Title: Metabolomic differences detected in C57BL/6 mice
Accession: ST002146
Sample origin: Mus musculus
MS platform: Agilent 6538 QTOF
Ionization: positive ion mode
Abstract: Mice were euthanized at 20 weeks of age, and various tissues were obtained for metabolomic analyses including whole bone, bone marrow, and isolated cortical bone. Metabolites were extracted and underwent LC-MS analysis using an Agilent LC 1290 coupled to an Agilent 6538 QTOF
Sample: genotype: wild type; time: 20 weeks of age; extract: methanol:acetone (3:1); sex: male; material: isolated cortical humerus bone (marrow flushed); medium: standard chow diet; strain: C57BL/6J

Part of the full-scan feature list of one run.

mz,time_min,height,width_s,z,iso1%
603.292,7.04,4.9e3,10,-,-
266.624,7.04,4.5e3,5,-,-
317.606,7.04,3.8e3,7,-,-
598.255,7.04,3.7e3,5,1,40
259.652,7.04,3.5e3,7,-,-
296.050,7.04,3.5e3,12,-,-
528.310,7.04,3.0e3,7,-,-
255.999,7.04,3.0e3,11,-,-
258.638,7.04,2.8e3,7,-,-
578.273,7.04,2.3e3,8,-,-
139.523,7.04,2.1e3,10,-,-
654.290,7.04,2.1e3,7,-,-
296.618,7.04,2.0e3,8,-,-
297.098,7.04,1.8e3,8,-,-
516.301,7.06,6.4e3,8,-,-
495.316,7.06,5.3e3,11,-,-
597.268,7.06,4.7e3,7,-,-
162.943,7.06,4.1e3,14,-,-
156.517,7.06,2.3e3,12,-,-
313.590,7.06,2.2e3,5,-,-
194.001,7.06,2.1e3,15,-,-
141.134,7.06,1.3e3,64,-,-
152.901,7.06,1.3e3,16,-,-
245.095,7.06,1.2e3,10,-,-
204.028,7.06,1.2e3,8,-,-
111.940,7.09,9.9e3,19,-,-
175.118,7.09,5.4e3,41,-,-
532.363,7.09,5.2e3,5,-,-
274.669,7.09,4.1e3,5,-,-
734.557,7.09,1.9e3,11,-,-
468.303,7.11,9.9e3,7,1,17
530.351,7.11,9.2e3,7,1,37
490.283,7.11,2.6e3,7,-,-
161.101,7.11,1.4e3,26,-,-
273.661,7.13,7.4e3,5,2,34
623.864,7.13,3.6e3,10,2,61
305.148,7.13,2.4e3,20,-,-
133.036,7.13,2.1e3,18,-,-
290.013,7.13,1.8e3,14,-,-
121.964,7.13,1.6e3,45,-,-
213.861,7.13,1.5e3,48,-,-
506.353,7.15,8.2e3,7,1,28
484.364,7.15,4.4e3,8,-,-
269.637,7.15,2.8e3,11,-,-
288.014,7.15,2.3e3,15,-,-
634.331,7.15,2.0e3,10,-,-
236.830,7.15,1.7e3,89,-,-
310.616,7.15,1.6e3,11,-,-
398.756,7.15,1.3e3,20,-,-
399.763,7.15,1.2e3,20,-,-
154.129,7.18,6.4e3,16,1,16
268.638,7.18,4.1e3,4,2,30
566.309,7.18,3.8e3,7,-,-
127.971,7.18,1.7e3,34,-,-
220.860,7.20,4.2e3,15,-,-
149.935,7.20,2.4e3,80,-,-
278.886,7.20,1.7e3,19,-,-
236.076,7.22,3.8e3,23,-,-
129.929,7.22,2.0e3,18,-,-
164.871,7.22,1.5e3,10,-,-
454.164,7.22,1.3e3,42,-,-
123.962,7.24,6.2e3,18,-,-
198.121,7.24,4.8e3,29,-,-
146.064,7.24,4.6e3,23,-,-
214.136,7.24,4.1e3,217,-,-
217.103,7.24,3.9e3,35,-,-
116.947,7.24,3.2e3,23,-,-
222.854,7.24,2.2e3,42,-,-
132.075,7.24,2.0e3,15,-,-
426.308,7.24,1.3e3,15,-,-
176.113,7.27,1.8e3,12,-,-
106.062,7.27,1.6e3,19,-,-
180.880,7.27,1.3e3,18,-,-
150.933,7.29,1.8e3,54,-,-
806.556,7.29,1.6e3,27,-,-
238.825,7.29,1.3e3,8,-,-
104.954,7.31,3.1e3,94,-,-
262.918,7.31,2.4e3,42,-,-
114.955,7.34,8.3e3,69,-,-
648.352,7.34,8.0e3,8,2,68
439.900,7.34,3.5e3,8,3,66
645.875,7.34,2.8e3,7,2,62
656.338,7.34,2.0e3,7,-,-
129.933,7.34,1.5e3,10,-,-
159.965,7.36,2.0e3,23,-,-
206.885,7.36,1.7e3,25,-,-
182.958,7.38,2.0e3,57,-,-
427.321,7.38,1.3e3,7,-,-
324.886,7.40,1.6e3,7,-,-
463.252,7.40,1.5e3,15,-,-
142.974,7.43,6.2e3,37,-,-
197.891,7.43,3.2e3,61,-,-
108.957,7.43,2.7e3,25,-,-
194.854,7.43,1.2e3,23,-,-
180.885,7.43,1.2e3,11,-,-
115.975,7.45,7.8e3,150,-,-
220.854,7.45,4.4e3,31,-,-
134.896,7.45,1.6e3,27,-,-
243.893,7.45,1.4e3,61,-,-
222.854,7.47,2.2e3,42,-,-
129.929,7.47,1.5e3,25,-,-
266.874,7.47,1.5e3,18,-,-
245.095,7.47,1.3e3,25,-,-
335.860,7.47,1.3e3,54,-,-
103.127,7.47,1.2e3,10,-,-
248.893,7.49,3.0e3,86,-,-
191.856,7.49,1.6e3,40,-,-
120.968,7.52,5.7e3,11,-,-
670.365,7.52,5.3e3,8,2,62
318.871,7.52,2.7e3,46,-,-
144.923,7.52,2.7e3,34,-,-
272.873,7.52,2.4e3,12,-,-
667.891,7.52,1.7e3,10,-,-
126.089,7.52,1.7e3,8,-,-
308.841,7.52,1.5e3,26,-,-
204.884,7.54,7.0e3,79,-,-
162.916,7.54,6.0e3,105,-,-
454.906,7.54,3.8e3,7,-,-
172.861,7.54,2.5e3,18,-,-
282.902,7.54,1.9e3,50,-,-
114.088,7.54,1.6e3,49,-,-
760.582,7.54,1.4e3,11,-,-
137.962,7.56,7.5e3,120,-,-
125.984,7.56,4.2e3,116,-,-
221.874,7.56,2.4e3,59,-,-
107.070,7.56,2.0e3,18,-,-
132.075,7.56,1.5e3,8,-,-
160.982,7.59,4.6e3,132,-,-
256.902,7.59,2.9e3,42,-,-
453.157,7.59,2.4e3,11,-,-
130.998,7.59,1.5e3,27,-,-
168.887,7.59,1.4e3,20,-,-
141.957,7.61,5.6e3,14,-,-
205.905,7.61,4.5e3,94,-,-
140.915,7.61,3.9e3,69,-,-
437.183,7.61,1.9e3,15,-,-
234.880,7.61,1.8e3,20,-,-
323.221,7.61,1.5e3,49,-,-
104.954,7.63,3.1e3,20,-,-
158.946,7.63,2.1e3,25,-,-
437.190,7.63,2.0e3,101,-,-
186.893,7.63,1.7e3,12,-,-
231.905,7.65,5.8e3,52,-,-
246.857,7.65,3.0e3,121,-,-
228.891,7.65,1.5e3,12,-,-
760.572,7.65,1.4e3,25,-,-
179.904,7.65,1.4e3,33,-,-
120.968,7.70,5.0e3,8,-,-
292.869,7.70,2.4e3,31,-,-
295.147,7.70,1.9e3,15,-,-
324.886,7.70,1.9e3,71,-,-
180.880,7.70,1.3e3,26,-,-
469.252,7.72,7.4e3,7,-,-
116.947,7.72,3.0e3,45,-,-
469.583,7.72,2.8e3,11,-,-
305.841,7.72,1.2e3,31,-,-
109.073,7.74,7.7e3,38,-,-
241.125,7.74,5.6e3,48,-,-
692.378,7.74,4.0e3,8,2,80
168.111,7.74,1.9e3,46,-,-
194.932,7.74,1.5e3,18,-,-
278.886,7.74,1.2e3,8,-,-
143.995,7.77,5.9e3,119,-,-
156.074,7.77,3.8e3,50,-,-
126.097,7.77,2.8e3,16,-,-
292.875,7.77,2.3e3,38,-,-
453.164,7.77,2.1e3,8,-,-
197.886,7.77,1.9e3,15,-,-
141.953,7.79,6.0e3,188,-,-
130.084,7.79,3.0e3,49,-,-
133.072,7.79,1.2e3,54,-,-
123.962,7.81,5.6e3,23,-,-
288.918,7.81,2.3e3,129,-,-
437.183,7.81,2.2e3,22,-,-
220.860,7.84,3.9e3,30,-,-
178.884,7.84,3.8e3,86,-,-
232.886,7.84,2.6e3,59,-,-
334.841,7.84,1.8e3,60,-,-
147.087,7.86,6.3e3,308,-,-
285.089,7.86,1.4e3,23,-,-
132.075,7.86,1.4e3,11,-,-
242.126,7.86,1.2e3,27,-,-
138.961,7.88,1.5e3,11,-,-
193.972,7.88,1.3e3,10,-,-
121.964,7.88,1.3e3,50,-,-
164.139,7.88,1.2e3,16,-,-
483.927,7.90,5.6e3,8,3,58
170.087,7.90,3.0e3,35,-,-
191.072,7.90,1.5e3,46,-,-
711.915,7.90,1.2e3,7,-,-
137.106,7.93,6.5e3,54,-,-
220.854,7.93,3.6e3,20,-,-
714.394,7.93,2.8e3,10,2,92
144.923,7.93,2.3e3,8,-,-
153.060,7.93,1.6e3,44,-,-
130.998,7.95,1.8e3,56,-,-
149.940,7.95,1.7e3,11,-,-
228.891,7.95,1.2e3,42,-,-
339.938,7.97,1.7e3,22,-,-
241.877,7.97,1.6e3,12,-,-
